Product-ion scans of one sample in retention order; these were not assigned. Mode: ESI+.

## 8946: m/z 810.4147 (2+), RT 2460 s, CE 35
736.5877 / 100 | 679.7748 / 31 | 680.5714 / 29 |
1164.5312 / 20 | 722.6391 / 13 | 788.5605 / 11 |
1165.5011 / 10 | 737.4639 / 10 | 665.8699 / 9 |
787.7151 / 9 | 1065.4355 / 8 | 1221.4607 / 8 |
666.5418 / 8 | 1222.5400 / 6 | 727.9720 / 5 |
1066.4846 / 4 | 793.3683 / 4 | 994.3638 / 4 |
1166.4587 / 3 | 308.1456 / 3 | 794.1633 / 3 |
723.4105 / 3 | 792.7444 / 3 | 727.3271 / 2 |
995.3599 / 2 | 1358.5475 / 2 | 456.1014 / 2 |
801.5130 / 2 | 671.1234 / 1 | 439.1923 / 1 |
555.2642 / 1 | 780.3210 / 1 | 538.4156 / 1 |
1223.6516 / 1 | 609.2271 / 1 | 657.8480 / 1

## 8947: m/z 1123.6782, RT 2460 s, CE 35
1065.5204 / 100 | 1105.5938 / 24 | 994.5505 / 7 |
1037.6133 / 5 | 1095.5972 / 3 | 863.4329 / 3 |
1066.4460 / 2 | 898.5267 / 2 | 1061.6162 / 1 |
948.5814 / 1

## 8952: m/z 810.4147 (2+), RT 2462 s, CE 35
736.3864 / 100 | 737.0496 / 86 | 679.9831 / 78 |
1164.4849 / 31 | 1165.5188 / 20 | 787.8257 / 17 |
1065.4473 / 15 | 788.5970 / 15 | 666.5249 / 15 |
723.0732 / 14 | 681.0103 / 13 | 722.4111 / 12 |
1221.4968 / 12 | 665.7725 / 11 | 793.1649 / 11 |
1222.5006 / 8 | 1066.4860 / 7 | 994.4036 / 6 |
727.6163 / 6 | 1166.4973 / 5 | 794.0679 / 5 |
439.0705 / 4 | 995.5462 / 4 | 456.2071 / 4 |
728.3580 / 3 | 308.1827 / 3 | 1136.6185 / 3 |
421.2467 / 3 | 1223.5463 / 2 | 1067.5778 / 2 |
671.6516 / 2 | 780.2186 / 2 | 538.3449 / 2 |
1359.5541 / 2 | 407.1927 / 2 | 609.2673 / 2

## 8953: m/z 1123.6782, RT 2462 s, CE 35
1065.5736 / 100 | 1105.6160 / 22 | 994.5151 / 7 |
1037.5728 / 4 | 1095.5892 / 3 | 863.5402 / 2 |
1066.7316 / 2 | 898.5662 / 2 | 1061.6421 / 1 |
948.5707 / 1

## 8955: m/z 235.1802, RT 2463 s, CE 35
85.9986 / 100 | 87.0726 / 6

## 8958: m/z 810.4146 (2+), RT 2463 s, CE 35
736.5230 / 100 | 680.5292 / 30 | 679.7849 / 27 |
1164.4821 / 21 | 722.5980 / 13 | 737.4531 / 13 |
1221.6169 / 10 | 1165.6133 / 10 | 665.8257 / 10 |
787.8241 / 9 | 793.6066 / 7 | 788.5549 / 7 |
1065.3706 / 7 | 666.4309 / 6 | 727.7050 / 6 |
994.4189 / 5 | 1066.4519 / 5 | 1222.5536 / 5 |
671.4052 / 3 | 1166.6421 / 3 | 792.7775 / 3 |
308.2060 / 2 | 723.5494 / 2 | 555.3636 / 2 |
667.1610 / 2 | 780.4620 / 2 | 995.2993 / 2 |
1223.5789 / 2 | 456.2570 / 2 | 421.3091 / 2 |
439.0602 / 2 | 538.2180 / 2 | 728.4008 / 2 |
794.8795 / 1 | 1136.6140 / 1 | 1067.3936 / 1

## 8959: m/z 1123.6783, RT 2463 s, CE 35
1065.5389 / 100 | 1105.6191 / 25 | 994.5707 / 7 |
1037.5918 / 4 | 1095.5575 / 3 | 863.4049 / 3 |
1066.5516 / 2 | 898.5620 / 2 | 948.6414 / 2 |
1061.6520 / 1

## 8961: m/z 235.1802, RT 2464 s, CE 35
85.9988 / 100 | 87.0300 / 5

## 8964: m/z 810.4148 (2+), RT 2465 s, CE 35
736.4008 / 100 | 737.0330 / 70 | 680.5145 / 44 |
679.7631 / 41 | 1164.4722 / 28 | 666.1609 / 22 |
722.5892 / 18 | 1165.5227 / 17 | 788.5135 / 16 |
787.8031 / 13 | 1065.4653 / 12 | 1221.4351 / 12 |
793.1265 / 11 | 727.7640 / 10 | 1222.4504 / 8 |
994.3157 / 7 | 794.0287 / 4 | 1066.5557 / 4 |
308.0879 / 4 | 1166.5688 / 4 | 723.4752 / 4 |
995.3929 / 3 | 671.1687 / 3 | 439.0366 / 3 |
456.2192 / 2 | 538.3409 / 2 | 1223.5236 / 2 |
1358.6394 / 2 | 1067.5909 / 2 | 728.5531 / 2 |
780.3344 / 2 | 421.3084 / 2 | 1136.4272 / 2 |
681.5981 / 2 | 555.3898 / 2 | 1359.6775 / 2

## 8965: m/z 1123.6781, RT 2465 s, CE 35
1065.5273 / 100 | 1105.5547 / 24 | 994.6074 / 8 |
1037.5862 / 4 | 1095.5256 / 4 | 863.5990 / 2 |
898.5134 / 2 | 1066.4985 / 2 | 948.6036 / 1 |
1061.6560 / 1

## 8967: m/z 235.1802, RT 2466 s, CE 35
85.9988 / 100 | 87.1215 / 5

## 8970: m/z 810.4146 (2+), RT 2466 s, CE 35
736.2629 / 100 | 680.0153 / 88 | 736.9097 / 73 |
1164.4482 / 36 | 1165.4055 / 23 | 737.5238 / 22 |
787.8477 / 22 | 666.0118 / 21 | 722.6487 / 19 |
1221.4529 / 16 | 680.9664 / 15 | 1065.3623 / 14 |
793.1899 / 13 | 788.5883 / 12 | 994.4034 / 10 |
1222.5201 / 10 | 1066.4037 / 8 | 727.6454 / 6 |
794.0632 / 6 | 308.1937 / 6 | 1166.4879 / 6 |
1358.5837 / 5 | 666.9801 / 5 | 801.6302 / 5 |
728.5889 / 5 | 456.1616 / 4 | 995.4390 / 4 |
723.4524 / 4 | 1067.4036 / 3 | 538.2374 / 3 |
439.1458 / 3 | 555.2678 / 3 | 626.2650 / 3 |
421.3171 / 2 | 1223.6963 / 2 | 609.4164 / 2

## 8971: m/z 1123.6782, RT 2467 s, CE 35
1065.5638 / 100 | 1105.6255 / 25 | 994.5654 / 7 |
1037.5857 / 5 | 1095.6174 / 3 | 863.4429 / 3 |
1066.5399 / 2 | 948.6121 / 1 | 898.5194 / 1 |
1061.5576 / 1

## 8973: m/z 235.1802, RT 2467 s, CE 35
86.0139 / 100 | 87.1159 / 5

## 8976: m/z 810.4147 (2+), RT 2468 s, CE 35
736.5751 / 100 | 679.8488 / 32 | 680.5283 / 23 |
1164.5098 / 19 | 737.3925 / 16 | 666.0797 / 14 |
1165.5283 / 11 | 722.5078 / 11 | 787.8583 / 10 |
1065.4246 / 9 | 727.9332 / 8 | 1221.4719 / 8 |
788.5571 / 7 | 793.0849 / 7 | 1222.5767 / 5 |
994.4117 / 5 | 1066.3939 / 4 | 723.2845 / 4 |
793.9444 / 4 | 1166.5150 / 3 | 995.4030 / 2 |
456.2560 / 2 | 666.9290 / 2 | 308.0876 / 2 |
555.3111 / 2 | 681.7881 / 2 | 439.2258 / 2 |
1067.4768 / 2 | 1358.6027 / 2 | 801.5305 / 2 |
1223.5939 / 1 | 738.0261 / 1 | 538.3574 / 1 |
609.3793 / 1 | 626.3201 / 1 | 714.2617 / 1

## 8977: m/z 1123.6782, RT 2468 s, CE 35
1065.5466 / 100 | 1105.5720 / 23 | 994.5613 / 7 |
1037.5870 / 4 | 1095.5431 / 3 | 863.5293 / 3 |
898.4771 / 2 | 1061.6929 / 2 | 1066.5670 / 2 |
948.5688 / 1

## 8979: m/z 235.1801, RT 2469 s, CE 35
86.0030 / 100 | 87.0174 / 5

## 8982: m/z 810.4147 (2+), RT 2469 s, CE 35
736.7361 / 100 | 680.5676 / 31 | 679.7444 / 29 |
1164.4807 / 15 | 722.5527 / 12 | 788.5547 / 9 |
665.8456 / 9 | 736.1063 / 9 | 1165.5380 / 9 |
787.7700 / 8 | 1065.3694 / 8 | 1221.5186 / 8 |
793.4514 / 6 | 666.6161 / 6 | 1222.5039 / 5 |
727.9543 / 4 | 1166.5107 / 4 | 994.3647 / 3 |
1066.4780 / 3 | 794.6254 / 2 | 995.3449 / 2 |
723.6467 / 2 | 538.2253 / 2 | 308.2129 / 2 |
789.4014 / 2 | 456.1567 / 2 | 439.0840 / 2 |
1358.5254 / 1 | 801.5777 / 1 | 727.2036 / 1 |
1223.6389 / 1 | 780.1625 / 1 | 792.6073 / 1 |
681.9747 / 1 | 1067.4165 / 1

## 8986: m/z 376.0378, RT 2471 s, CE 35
307.9112 / 100 | 308.9822 / 6

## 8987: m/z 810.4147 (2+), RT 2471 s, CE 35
736.7182 / 100 | 680.0152 / 52 | 1164.4493 / 19 |
788.1176 / 16 | 666.0873 / 14 | 1165.5117 / 13 |
736.0699 / 12 | 722.3505 / 10 | 1065.4508 / 9 |
1221.4597 / 8 | 793.6819 / 8 | 723.0737 / 7 |
680.9442 / 6 | 727.7526 / 6 | 1222.4812 / 5 |
792.9206 / 4 | 1066.5106 / 4 | 994.3967 / 4 |
788.9913 / 3 | 1166.4794 / 3 | 308.2440 / 3 |
667.0222 / 2 | 439.1946 / 2 | 728.5037 / 2 |
787.4791 / 2 | 1223.4993 / 2 | 1358.5624 / 2 |
995.4141 / 2 | 737.9596 / 1 | 780.2382 / 1 |
1067.4960 / 1 | 626.1821 / 1 | 538.1841 / 1 |
555.3284 / 1 | 657.2266 / 1 | 456.2263 / 1

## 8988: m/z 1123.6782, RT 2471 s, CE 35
1065.5848 / 100 | 1105.5726 / 25 | 994.5366 / 7 |
1037.5367 / 4 | 1095.5293 / 4 | 863.4121 / 3 |
898.4449 / 2 | 1066.5991 / 2 | 948.6930 / 1 |
1061.7751 / 1

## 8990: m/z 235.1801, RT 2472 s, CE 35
86.0141 / 100 | 87.1146 / 5

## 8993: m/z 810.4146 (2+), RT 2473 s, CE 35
736.5651 / 100 | 680.5022 / 31 | 679.7493 / 29 |
1164.4761 / 20 | 788.5898 / 12 | 1165.4929 / 12 |
737.5067 / 11 | 723.0845 / 10 | 1065.4122 / 9 |
787.8388 / 9 | 665.8535 / 9 | 722.3080 / 8 |
1221.5444 / 7 | 666.5555 / 7 | 793.1401 / 6 |
727.6320 / 5 | 1222.5898 / 5 | 1066.5404 / 5 |
994.2800 / 4 | 1166.5645 / 4 | 793.9675 / 4 |
308.2277 / 3 | 728.3954 / 2 | 995.3116 / 2 |
780.1367 / 2 | 681.6873 / 2 | 555.2598 / 2 |
1223.5100 / 2 | 1358.6542 / 2 | 456.1503 / 2 |
1136.6593 / 2 | 671.5078 / 1 | 439.1885 / 1 |
421.2879 / 1 | 801.5446 / 1 | 1067.4565 / 1

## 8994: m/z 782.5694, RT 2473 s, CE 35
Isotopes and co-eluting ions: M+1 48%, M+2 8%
502.3162 / 100 | 520.4771 / 29 | 708.7524 / 17 |
314.0357 / 16 | 504.5022 / 15 | 407.9318 / 15 |
518.2259 / 14 | 723.2381 / 10 | 525.5430 / 9 |
634.1505 / 8 | 599.3892 / 8 | 500.3185 / 7 |
421.9935 / 7 | 475.1224 / 6 | 338.2485 / 5 |
405.7830 / 4 | 441.7383 / 3 | 319.2509 / 3

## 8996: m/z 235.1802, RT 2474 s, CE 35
86.0102 / 100 | 87.0479 / 5

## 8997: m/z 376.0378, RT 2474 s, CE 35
307.9613 / 100 | 308.9976 / 5

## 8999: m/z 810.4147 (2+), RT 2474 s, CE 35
736.3361 / 100 | 680.0051 / 78 | 737.0562 / 77 |
1164.4839 / 28 | 787.8177 / 20 | 666.1239 / 20 |
722.9949 / 17 | 1221.4790 / 13 | 1165.4690 / 13 |
1065.4697 / 11 | 680.9716 / 11 | 788.4200 / 10 |
793.2029 / 9 | 722.2999 / 9 | 1222.5450 / 7 |
994.3628 / 6 | 1066.4966 / 6 | 1166.5193 / 6 |
727.7189 / 5 | 789.0712 / 5 | 728.5044 / 5 |
308.2120 / 5 | 793.9669 / 4 | 666.8914 / 4 |
1358.5736 / 3 | 995.3990 / 3 | 439.0012 / 3 |
456.1956 / 3 | 737.9138 / 3 | 671.6474 / 2 |
1223.5212 / 2 | 555.3824 / 2 | 1163.8120 / 2 |
795.0594 / 2 | 626.2490 / 2 | 538.3926 / 2

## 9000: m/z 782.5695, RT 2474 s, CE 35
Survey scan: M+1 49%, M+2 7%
502.3000 / 100 | 520.2182 / 43 | 638.2618 / 36 |
459.4800 / 25 | 500.3649 / 22 | 723.5362 / 21 |
437.3444 / 19 | 517.8312 / 17 | 406.0347 / 16 |
444.7309 / 14 | 310.3128 / 13 | 524.5898 / 10 |
671.2508 / 9 | 534.3019 / 8 | 603.0541 / 7 |
404.0746 / 6 | 442.3253 / 6 | 518.4742 / 5 |
307.9565 / 5 | 774.0547 / 5 | 647.2576 / 5 |
312.1063 / 4 | 408.0740 / 3

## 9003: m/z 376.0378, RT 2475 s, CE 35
307.9212 / 100 | 309.0190 / 4

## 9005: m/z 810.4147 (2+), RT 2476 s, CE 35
736.5676 / 100 | 679.8162 / 34 | 680.5322 / 31 |
1164.4395 / 20 | 666.0478 / 15 | 722.6385 / 13 |
737.4010 / 12 | 1165.4985 / 12 | 788.5153 / 11 |
787.8510 / 10 | 1221.4780 / 9 | 1065.4639 / 9 |
793.1253 / 5 | 1222.5116 / 5 | 1066.4540 / 4 |
728.0822 / 4 | 994.3121 / 4 | 1166.5238 / 4 |
794.0816 / 3 | 308.2520 / 3 | 666.9495 / 3 |
995.3812 / 2 | 439.1081 / 2 | 727.3113 / 2 |
723.4988 / 2 | 609.1192 / 2 | 671.4940 / 2 |
1223.5745 / 2 | 538.2780 / 2 | 1136.4672 / 2 |
780.3287 / 1 | 1358.5560 / 1 | 555.2097 / 1 |
421.1885 / 1 | 456.1821 / 1 | 1067.3513 / 1

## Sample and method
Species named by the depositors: Cucurbita maxima
Instrument: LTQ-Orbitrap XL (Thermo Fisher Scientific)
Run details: tissue: fruit; treatment: raw; organism: Cucurbita maxima; isolate: KDRI2022_SE67_CM0001
Study: LC-MS analysis of boiled squash
Repository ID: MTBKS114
